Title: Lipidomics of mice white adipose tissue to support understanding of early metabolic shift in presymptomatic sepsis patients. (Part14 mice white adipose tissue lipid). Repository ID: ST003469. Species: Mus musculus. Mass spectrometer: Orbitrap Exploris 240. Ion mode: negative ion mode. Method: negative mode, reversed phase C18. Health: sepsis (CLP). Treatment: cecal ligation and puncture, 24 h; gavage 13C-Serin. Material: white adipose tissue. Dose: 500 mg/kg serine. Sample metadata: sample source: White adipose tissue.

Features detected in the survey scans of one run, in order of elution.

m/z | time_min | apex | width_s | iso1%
808.470 | 8.91 | 2.6e5 | 9 | 40
818.426 | 8.91 | 1.5e5 | 9 | -
730.456 | 8.91 | 1.4e5 | 11 | 46
913.580 | 8.93 | 3.8e5 | 9 | 58
708.503 | 8.94 | 1.8e5 | 9 | 41
887.564 | 8.96 | 6.4e5 | 9 | 49
502.138 | 8.96 | 4.0e5 | 65 | -
582.510 | 8.96 | 3.2e5 | 9 | 48
702.508 | 8.97 | 4.0e5 | 10 | -
1396.016 | 8.98 | 1.9e5 | 7 | 90
774.323 | 8.98 | 1.7e5 | 9 | -
741.526 | 8.99 | 6.4e5 | 14 | 33
512.166 | 8.99 | 2.9e5 | 75 | -
650.497 | 8.99 | 2.8e5 | 8 | 48
893.154 | 8.99 | 1.6e5 | 10 | 76
776.321 | 9.00 | 1.7e5 | 8 | -
703.513 | 9.00 | 1.6e5 | 10 | -
784.353 | 9.00 | 1.5e5 | 7 | 49
1013.089 | 9.00 | 1.3e5 | 9 | 81
921.460 | 9.01 | 3.4e5 | 10 | 33
806.474 | 9.01 | 2.6e5 | 12 | -
421.226 | 9.01 | 2.5e5 | 17 | 34
1085.128 | 9.02 | 7.6e5 | 11 | 106
722.578 | 9.02 | 1.7e5 | 7 | -
522.195 | 9.02 | 1.6e5 | 78 | -
910.434 | 9.02 | 1.4e5 | 10 | -
904.480 | 9.02 | 1.3e5 | 8 | -
858.486 | 9.04 | 5.2e5 | 10 | 49
981.426 | 9.04 | 2.1e5 | 11 | -
913.441 | 9.04 | 2.0e5 | 10 | 48
343.994 | 9.04 | 1.5e5 | 32 | -
926.476 | 9.04 | 1.4e5 | 11 | -
785.509 | 9.04 | 1.3e5 | 9 | 46
868.442 | 9.05 | 3.8e5 | 10 | 45
884.487 | 9.05 | 3.8e5 | 8 | 60
867.436 | 9.05 | 3.8e5 | 10 | -
982.428 | 9.05 | 3.2e5 | 11 | -
780.471 | 9.05 | 3.0e5 | 10 | 43
1468.013 | 9.05 | 2.4e5 | 8 | 98
988.444 | 9.05 | 2.2e5 | 10 | 47
1446.033 | 9.06 | 8.3e5 | 7 | 96
820.478 | 9.06 | 3.2e5 | 10 | 49
203.087 | 9.06 | 2.5e5 | 9 | -
856.494 | 9.06 | 2.3e5 | 8 | 50
836.494 | 9.06 | 2.1e5 | 10 | 71
871.442 | 9.06 | 1.7e5 | 18 | 77
927.489 | 9.06 | 1.6e5 | 10 | 56
883.354 | 9.06 | 1.4e5 | 6 | 49
909.445 | 9.06 | 1.3e5 | 9 | -
624.520 | 9.07 | 8.9e5 | 9 | 44
920.457 | 9.07 | 6.3e5 | 11 | -
641.511 | 9.07 | 5.2e5 | 7 | 43
936.429 | 9.07 | 1.8e5 | 10 | 63
842.461 | 9.07 | 1.7e5 | 11 | 43
907.207 | 9.08 | 3.6e5 | 9 | 86
807.485 | 9.08 | 2.2e5 | 11 | -
922.578 | 9.08 | 1.6e5 | 11 | 56
983.430 | 9.08 | 1.4e5 | 10 | -
614.492 | 9.09 | 6.4e5 | 7 | 42
1025.160 | 9.09 | 3.5e5 | 10 | 101
703.381 | 9.09 | 2.2e5 | 8 | 40
1050.417 | 9.09 | 1.9e5 | 11 | 48
578.516 | 9.09 | 1.9e5 | 7 | 44
729.107 | 9.10 | 3.3e5 | 8 | 47
713.409 | 9.10 | 2.5e5 | 8 | -
727.107 | 9.11 | 5.6e5 | 8 | -
728.108 | 9.11 | 4.4e5 | 8 | -
788.581 | 9.11 | 4.0e5 | 16 | 49
752.325 | 9.11 | 1.4e5 | 7 | -
727.458 | 9.13 | 1.4e5 | 8 | 35
744.293 | 9.13 | 1.3e5 | 6 | 50
946.578 | 9.15 | 1.9e5 | 9 | 54
733.299 | 9.15 | 1.8e5 | 9 | -
583.439 | 9.15 | 1.3e5 | 9 | 32
730.298 | 9.17 | 4.9e5 | 8 | 44
659.470 | 9.17 | 1.4e5 | 9 | 48
752.522 | 9.18 | 5.3e5 | 9 | 55
880.602 | 9.18 | 4.7e5 | 22 | -
790.539 | 9.18 | 4.4e5 | 10 | 61
740.328 | 9.18 | 3.7e5 | 9 | 46
654.267 | 9.18 | 3.0e5 | 13 | 40
953.122 | 9.18 | 2.1e5 | 12 | 94
731.432 | 9.18 | 2.1e5 | 9 | -
734.293 | 9.18 | 1.8e5 | 8 | -
664.296 | 9.19 | 2.4e5 | 12 | 39
766.539 | 9.21 | 4.2e5 | 12 | -
816.515 | 9.21 | 3.7e5 | 14 | 49
786.565 | 9.21 | 2.0e5 | 11 | 50
769.535 | 9.22 | 1.6e5 | 10 | -
760.528 | 9.23 | 6.2e5 | 12 | 49
908.517 | 9.23 | 5.6e5 | 10 | 47
976.505 | 9.23 | 2.9e5 | 11 | 48
878.486 | 9.23 | 2.5e5 | 14 | -
846.547 | 9.24 | 9.4e5 | 10 | 53
767.542 | 9.24 | 2.2e5 | 11 | -
770.530 | 9.24 | 1.4e5 | 10 | -
768.532 | 9.25 | 3.5e5 | 10 | -
914.534 | 9.25 | 2.5e5 | 10 | 47
830.522 | 9.25 | 1.8e5 | 10 | 45
728.523 | 9.25 | 1.6e5 | 10 | 40
271.921 | 9.26 | 1.8e5 | 24 | -
836.519 | 9.26 | 1.3e5 | 10 | -
229.874 | 9.27 | 3.3e5 | 75 | -
969.486 | 9.27 | 1.4e5 | 10 | -
736.527 | 9.29 | 1.3e5 | 13 | -
299.002 | 9.30 | 2.8e5 | 24 | -
215.868 | 9.32 | 5.7e5 | 68 | -
239.949 | 9.32 | 5.4e5 | 76 | -
225.897 | 9.32 | 4.3e5 | 75 | -
217.866 | 9.32 | 3.7e5 | 68 | -
229.921 | 9.32 | 3.1e5 | 63 | -
881.608 | 9.32 | 2.3e5 | 18 | 31
231.918 | 9.32 | 2.0e5 | 62 | -
241.946 | 9.32 | 1.7e5 | 47 | -
227.894 | 9.32 | 1.6e5 | 47 | -
838.559 | 9.33 | 9.4e5 | 11 | 56
352.853 | 9.34 | 1.5e5 | 4 | -
242.943 | 9.36 | 1.9e5 | 20 | -
730.299 | 9.37 | 8.9e5 | 6 | 41
740.328 | 9.37 | 6.5e5 | 7 | 45
734.294 | 9.37 | 3.1e5 | 6 | 42
659.470 | 9.38 | 3.2e5 | 7 | 36
727.457 | 9.38 | 2.7e5 | 6 | 38
816.574 | 9.40 | 2.0e5 | 9 | 48
863.569 | 9.40 | 1.3e5 | 9 | -
774.566 | 9.41 | 3.7e5 | 8 | 47
862.532 | 9.43 | 2.4e5 | 9 | -
750.356 | 9.43 | 2.2e5 | 8 | 52
766.499 | 9.43 | 1.6e5 | 7 | 45
1132.480 | 9.43 | 1.5e5 | 6 | 46
731.432 | 9.44 | 8.1e5 | 8 | 43
1125.460 | 9.44 | 1.3e5 | 9 | -
750.567 | 9.45 | 1.8e5 | 6 | 48
954.505 | 9.45 | 1.4e5 | 18 | 34
1070.507 | 9.45 | 1.4e5 | 7 | -
760.386 | 9.45 | 1.4e5 | 5 | -
1065.494 | 9.45 | 1.3e5 | 7 | 43
821.565 | 9.46 | 4.4e5 | 31 | 53
918.555 | 9.46 | 3.0e5 | 18 | 68
1010.559 | 9.46 | 2.6e5 | 18 | -
952.507 | 9.46 | 2.1e5 | 18 | -
493.242 | 9.47 | 5.1e5 | 86 | -
888.536 | 9.47 | 4.1e5 | 21 | -
878.215 | 9.47 | 1.4e5 | 33 | -
995.503 | 9.49 | 5.3e5 | 18 | 48
1009.554 | 9.49 | 4.6e5 | 18 | -
991.508 | 9.49 | 3.1e5 | 3 | 65
205.988 | 9.49 | 2.5e5 | 3 | -
1458.090 | 9.49 | 2.4e5 | 12 | 98
636.281 | 9.49 | 1.3e5 | 5 | 47
725.533 | 9.50 | 3.1e5 | 10 | -
877.215 | 9.50 | 1.9e5 | 15 | -
1085.127 | 9.53 | 4.8e5 | 10 | 91
821.155 | 9.55 | 3.3e5 | 11 | -
203.087 | 9.55 | 3.2e5 | 15 | -
507.121 | 9.55 | 1.4e5 | 35 | -
203.074 | 9.55 | 1.3e5 | 13 | -
740.523 | 9.56 | 5.2e5 | 11 | 49
730.108 | 9.56 | 2.9e5 | 9 | 45
201.148 | 9.56 | 2.5e5 | 12 | -
797.549 | 9.56 | 1.8e5 | 20 | -
907.207 | 9.57 | 7.0e5 | 10 | -
909.205 | 9.57 | 5.5e5 | 11 | -
744.552 | 9.57 | 3.9e5 | 8 | 54
727.108 | 9.58 | 7.6e5 | 12 | 71
804.498 | 9.58 | 5.5e5 | 12 | 50
822.153 | 9.58 | 1.4e5 | 10 | -
990.167 | 9.59 | 3.0e5 | 12 | 72
875.143 | 9.59 | 1.7e5 | 10 | -
889.196 | 9.59 | 1.6e5 | 10 | -
908.208 | 9.60 | 6.2e5 | 11 | -
910.207 | 9.60 | 3.3e5 | 11 | 53
863.163 | 9.60 | 1.7e5 | 9 | -
921.151 | 9.61 | 2.3e5 | 10 | 88
938.554 | 9.61 | 1.3e5 | 16 | -
935.536 | 9.62 | 9.3e5 | 19 | 35
461.116 | 9.62 | 2.7e5 | 28 | -
961.211 | 9.62 | 1.8e5 | 10 | 72
953.508 | 9.62 | 1.6e5 | 19 | -
890.198 | 9.62 | 1.4e5 | 7 | 82
924.150 | 9.62 | 1.3e5 | 9 | 50
856.537 | 9.64 | 5.1e5 | 20 | 54
950.507 | 9.64 | 2.8e5 | 18 | 58
801.128 | 9.64 | 1.7e5 | 9 | -
796.547 | 9.65 | 4.2e5 | 20 | -
736.528 | 9.66 | 5.1e5 | 10 | 51
981.225 | 9.66 | 1.7e5 | 10 | 70
554.515 | 9.67 | 6.0e5 | 9 | 38
1002.520 | 9.67 | 5.9e5 | 10 | 52
940.550 | 9.67 | 5.3e5 | 9 | 47
750.543 | 9.67 | 3.9e5 | 13 | 55
699.438 | 9.67 | 3.8e5 | 8 | 44
889.542 | 9.67 | 2.4e5 | 20 | -
924.507 | 9.67 | 1.6e5 | 11 | 56
1132.480 | 9.67 | 1.3e5 | 8 | 58
607.328 | 9.67 | 1.3e5 | 23 | -
862.533 | 9.68 | 3.1e5 | 7 | 54
1064.491 | 9.68 | 2.9e5 | 10 | -
760.527 | 9.68 | 2.3e5 | 9 | 65
1063.488 | 9.68 | 2.2e5 | 10 | -
1070.508 | 9.68 | 1.6e5 | 10 | 62
956.524 | 9.68 | 1.5e5 | 10 | 49
913.582 | 9.68 | 1.3e5 | 9 | 47
1018.494 | 9.69 | 1.6e5 | 10 | -
590.492 | 9.70 | 5.2e5 | 7 | 43
689.408 | 9.71 | 2.8e5 | 8 | 41
617.511 | 9.71 | 2.4e5 | 7 | 35
668.508 | 9.72 | 9.1e5 | 8 | 41
599.500 | 9.75 | 9.5e5 | 9 | -
652.473 | 9.75 | 4.1e5 | 10 | -
661.369 | 9.75 | 3.8e5 | 9 | 40
536.504 | 9.77 | 1.9e5 | 9 | 40
725.532 | 9.78 | 3.5e5 | 14 | 29
653.477 | 9.79 | 1.7e5 | 9 | -
1013.088 | 9.80 | 1.5e5 | 8 | 84
810.526 | 9.80 | 1.3e5 | 14 | 51
724.528 | 9.81 | 7.8e5 | 12 | -
845.564 | 9.82 | 1.4e5 | 12 | 77
922.578 | 9.83 | 6.9e5 | 12 | 56
984.549 | 9.83 | 3.9e5 | 12 | 55
920.496 | 9.83 | 2.3e5 | 11 | 63
976.521 | 9.83 | 1.4e5 | 14 | -
830.486 | 9.83 | 1.3e5 | 14 | 52
858.526 | 9.84 | 3.8e5 | 11 | 55
914.551 | 9.84 | 2.0e5 | 12 | -
1052.535 | 9.84 | 1.6e5 | 13 | 59
1028.536 | 9.85 | 3.0e5 | 17 | -
882.552 | 9.85 | 2.2e5 | 15 | -
686.513 | 9.86 | 4.2e5 | 13 | 46
844.562 | 9.86 | 2.2e5 | 12 | -
990.566 | 9.86 | 1.6e5 | 11 | 57
960.549 | 9.87 | 7.1e5 | 16 | 53
726.624 | 9.89 | 1.7e5 | 8 | 56
820.562 | 9.90 | 4.0e5 | 16 | -
900.584 | 9.90 | 2.0e5 | 14 | -
847.580 | 9.90 | 1.9e5 | 15 | 50
1029.539 | 9.90 | 1.8e5 | 15 | -
1021.518 | 9.90 | 1.8e5 | 16 | -
1090.507 | 9.90 | 1.3e5 | 18 | 62
966.564 | 9.91 | 2.9e5 | 18 | 53
239.903 | 9.91 | 1.9e5 | 57 | -
1035.567 | 9.91 | 1.5e5 | 17 | 59
210.950 | 9.92 | 7.0e5 | 54 | -
1025.161 | 9.93 | 2.4e5 | 12 | 102
1071.167 | 9.94 | 2.6e5 | 9 | -
816.555 | 9.94 | 1.3e5 | 9 | 53
880.606 | 9.95 | 6.8e5 | 11 | 58
1072.167 | 9.95 | 2.9e5 | 9 | 90
736.528 | 9.96 | 8.8e5 | 15 | 49
256.955 | 9.97 | 5.8e5 | 208 | -
612.520 | 9.97 | 2.4e5 | 9 | 46
660.497 | 9.97 | 1.5e5 | 11 | 45
690.508 | 9.98 | 2.2e5 | 10 | 40
738.537 | 10.01 | 1.3e5 | 15 | -
775.548 | 10.03 | 1.6e5 | 13 | 50
624.521 | 10.05 | 1.4e5 | 9 | 43
793.556 | 10.06 | 5.2e5 | 14 | -
207.837 | 10.14 | 4.6e5 | 36 | -
217.866 | 10.14 | 3.4e5 | 37 | -
231.918 | 10.14 | 2.0e5 | 36 | -
261.892 | 10.16 | 2.4e5 | 36 | -
816.515 | 10.16 | 1.3e5 | 10 | -
263.889 | 10.17 | 1.7e5 | 35 | -
766.539 | 10.18 | 3.6e5 | 11 | 66
555.384 | 10.18 | 2.3e5 | 9 | 42
341.049 | 10.18 | 1.7e5 | 36 | -
299.002 | 10.20 | 3.2e5 | 55 | -
608.526 | 10.21 | 2.0e5 | 9 | 46
838.597 | 10.22 | 4.3e5 | 11 | 52
1028.536 | 10.22 | 2.0e5 | 12 | -
893.155 | 10.23 | 8.2e5 | 13 | 80
898.578 | 10.23 | 7.0e5 | 13 | 53
803.105 | 10.23 | 2.9e5 | 11 | 72
792.573 | 10.23 | 1.6e5 | 7 | 61
626.537 | 10.23 | 1.3e5 | 10 | 45
875.144 | 10.24 | 6.4e5 | 10 | 84
960.548 | 10.24 | 3.9e5 | 12 | 53
820.562 | 10.24 | 2.3e5 | 11 | -
966.565 | 10.25 | 1.7e5 | 13 | 52
1029.540 | 10.25 | 1.3e5 | 12 | 35
215.868 | 10.27 | 6.1e5 | 37 | -
241.946 | 10.27 | 5.2e5 | 3 | -
227.894 | 10.27 | 4.7e5 | 3 | -
229.921 | 10.27 | 3.7e5 | 36 | -
1036.117 | 10.27 | 3.0e5 | 3 | 88
323.997 | 10.27 | 2.6e5 | 3 | -
421.226 | 10.27 | 2.6e5 | 12 | -
233.931 | 10.27 | 2.0e5 | 3 | -
313.968 | 10.27 | 1.7e5 | 34 | -
307.937 | 10.27 | 1.5e5 | 3 | -
281.950 | 10.27 | 1.4e5 | 20 | -
1110.118 | 10.27 | 1.4e5 | 3 | -
754.500 | 10.29 | 1.3e5 | 12 | -
847.484 | 10.32 | 4.0e5 | 12 | 38
800.485 | 10.32 | 1.6e5 | 12 | -
830.508 | 10.32 | 1.5e5 | 10 | 63
801.496 | 10.32 | 1.5e5 | 12 | -
1044.426 | 10.32 | 1.4e5 | 11 | 50
512.166 | 10.33 | 2.7e5 | 41 | -
1030.156 | 10.33 | 2.5e5 | 10 | 44
915.472 | 10.33 | 2.2e5 | 12 | 36
814.491 | 10.33 | 2.1e5 | 10 | 49
953.122 | 10.33 | 1.5e5 | 10 | 94
878.496 | 10.33 | 1.3e5 | 10 | 49
856.606 | 10.34 | 4.8e5 | 20 | 56
1434.053 | 10.34 | 2.1e5 | 8 | 92
846.481 | 10.35 | 8.2e5 | 11 | -
852.498 | 10.35 | 3.3e5 | 12 | 53
861.447 | 10.35 | 1.9e5 | 11 | -
346.018 | 10.35 | 1.7e5 | 89 | -
982.455 | 10.35 | 1.5e5 | 14 | 58
492.109 | 10.36 | 2.4e5 | 31 | -
774.482 | 10.36 | 2.3e5 | 10 | 51
862.452 | 10.36 | 2.2e5 | 12 | -
271.921 | 10.36 | 2.1e5 | 43 | -
976.439 | 10.36 | 1.9e5 | 11 | 57
760.355 | 10.36 | 1.9e5 | 8 | 47
955.120 | 10.36 | 1.3e5 | 8 | 68
914.468 | 10.37 | 4.2e5 | 12 | -
502.138 | 10.37 | 3.5e5 | 33 | 28
494.106 | 10.37 | 2.1e5 | 32 | -
750.325 | 10.38 | 2.8e5 | 9 | 47
975.438 | 10.38 | 1.5e5 | 12 | -
205.840 | 10.40 | 3.9e5 | 36 | -
257.819 | 10.40 | 1.7e5 | 33 | -
209.834 | 10.40 | 1.5e5 | 37 | -
219.845 | 10.41 | 8.1e5 | 36 | -
255.822 | 10.42 | 1.7e5 | 34 | -
221.842 | 10.44 | 5.4e5 | 36 | -
938.109 | 10.45 | 1.5e5 | 8 | -
736.528 | 10.46 | 5.1e5 | 11 | 53
1088.126 | 10.46 | 1.5e5 | 11 | 59
936.110 | 10.47 | 1.6e5 | 11 | -
1085.128 | 10.48 | 2.2e5 | 11 | 102
932.106 | 10.48 | 2.0e5 | 7 | 53
817.157 | 10.49 | 4.1e5 | 10 | -
819.156 | 10.49 | 2.6e5 | 12 | 55
908.208 | 10.50 | 2.6e5 | 10 | 81
712.529 | 10.50 | 1.3e5 | 25 | -
907.207 | 10.51 | 2.7e5 | 11 | -
756.314 | 10.52 | 5.3e5 | 13 | 44
766.344 | 10.52 | 3.1e5 | 13 | 45
1113.151 | 10.52 | 2.7e5 | 11 | -
760.310 | 10.52 | 2.5e5 | 12 | -
1142.084 | 10.52 | 2.4e5 | 13 | -
1144.083 | 10.52 | 2.1e5 | 12 | -
1112.147 | 10.52 | 2.1e5 | 13 | -
1130.174 | 10.52 | 2.1e5 | 12 | -
757.447 | 10.52 | 2.0e5 | 11 | 63
1123.179 | 10.52 | 1.9e5 | 10 | -
1183.128 | 10.52 | 1.3e5 | 12 | 118
762.566 | 10.53 | 8.5e5 | 10 | 47
685.486 | 10.53 | 2.8e5 | 10 | -
1178.150 | 10.53 | 1.4e5 | 10 | 68
1165.123 | 10.55 | 4.7e5 | 10 | 102
203.087 | 10.55 | 3.5e5 | 12 | -
818.158 | 10.55 | 3.2e5 | 10 | -
1139.234 | 10.55 | 1.9e5 | 12 | 62
1050.251 | 10.55 | 1.6e5 | 11 | -
1069.144 | 10.55 | 1.4e5 | 9 | 68
1156.134 | 10.55 | 1.3e5 | 13 | -
1051.249 | 10.56 | 5.4e5 | 11 | 92
224.027 | 10.56 | 5.2e5 | 12 | 15
1175.152 | 10.56 | 3.4e5 | 11 | 112
389.093 | 10.56 | 2.9e5 | 12 | 35
1021.219 | 10.56 | 2.9e5 | 11 | 65
1153.132 | 10.56 | 2.8e5 | 13 | 74
1143.085 | 10.56 | 1.8e5 | 14 | -
1055.246 | 10.56 | 1.7e5 | 11 | -
203.074 | 10.56 | 1.6e5 | 11 | -
898.503 | 10.56 | 1.6e5 | 10 | -
1147.199 | 10.56 | 1.4e5 | 10 | -
1137.247 | 10.56 | 1.4e5 | 11 | 112
1149.130 | 10.56 | 1.3e5 | 14 | -
316.076 | 10.56 | 1.3e5 | 10 | -
225.025 | 10.57 | 3.9e5 | 10 | -
1033.247 | 10.57 | 1.9e5 | 10 | -
886.480 | 10.57 | 1.5e5 | 12 | -
825.501 | 10.57 | 1.5e5 | 11 | -
1164.122 | 10.58 | 3.6e5 | 12 | -
912.468 | 10.58 | 2.5e5 | 11 | -
1122.176 | 10.58 | 2.3e5 | 8 | -
1094.442 | 10.58 | 2.0e5 | 12 | -
971.512 | 10.58 | 1.4e5 | 9 | -
902.513 | 10.59 | 4.4e5 | 12 | 61
1174.151 | 10.59 | 3.7e5 | 12 | -
1152.131 | 10.59 | 2.6e5 | 13 | -
759.315 | 10.59 | 2.1e5 | 15 | -
886.578 | 10.59 | 1.9e5 | 14 | 48
880.519 | 10.59 | 1.9e5 | 12 | 57
1080.174 | 10.59 | 1.5e5 | 6 | 75
1145.086 | 10.59 | 1.4e5 | 14 | 65
835.530 | 10.60 | 9.2e5 | 11 | -
240.059 | 10.60 | 7.3e5 | 11 | 10
1046.240 | 10.60 | 6.6e5 | 11 | 43
241.056 | 10.60 | 5.9e5 | 10 | -
964.483 | 10.60 | 5.3e5 | 11 | -
897.500 | 10.60 | 5.2e5 | 11 | -
1151.130 | 10.60 | 2.2e5 | 11 | -
851.512 | 10.60 | 1.9e5 | 12 | -
